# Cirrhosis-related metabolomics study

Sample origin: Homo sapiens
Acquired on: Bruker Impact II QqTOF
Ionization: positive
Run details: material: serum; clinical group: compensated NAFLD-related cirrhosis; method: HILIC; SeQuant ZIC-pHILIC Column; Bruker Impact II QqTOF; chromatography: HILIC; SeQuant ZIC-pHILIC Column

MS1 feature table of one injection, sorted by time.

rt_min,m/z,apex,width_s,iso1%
11.61,119.090,7.1e2,3,-
11.61,148.061,5.4e2,3,-
11.64,427.094,6.1e2,5,-
11.65,304.162,5.7e2,9,-
11.68,72.081,4.4e2,2,-
11.69,276.156,9.7e2,8,-
11.70,188.177,3.5e2,2,-
11.71,141.041,5.0e2,4,-
11.72,159.051,5.8e2,11,-
11.76,733.832,5.5e2,6,-
11.82,309.132,5.5e2,6,-
11.83,188.176,4.6e2,3,-
11.83,212.096,3.9e2,6,-
11.83,157.081,7.6e2,3,-
11.92,718.273,4.8e2,6,-
11.92,247.210,4.6e2,6,-
11.95,733.335,8.3e2,11,62
12.01,503.035,1.4e3,10,-
12.02,125.072,7.0e2,116,-
12.03,171.096,8.1e2,27,-
12.03,116.071,7.2e2,50,-
12.03,718.281,6.2e2,7,-
12.04,765.039,6.7e2,12,-
12.04,159.050,6.2e2,21,-
12.06,481.056,8.7e2,13,-
12.06,265.009,5.4e2,4,-
12.06,311.201,4.9e2,7,-
12.07,481.056,8.7e2,13,-
12.08,119.090,5.2e2,7,-
12.10,151.984,1.1e3,16,-
12.15,175.029,6.2e2,25,-
12.15,733.329,7.3e2,24,-
12.22,320.034,9.6e2,18,-
12.22,247.211,5.3e2,6,-
12.24,81.031,4.4e2,8,-
12.25,132.103,5.6e2,6,-
12.42,132.103,7.1e2,18,-
12.44,217.038,4.2e2,4,-
12.45,157.976,4.5e2,3,-
12.46,106.086,4.5e2,8,-
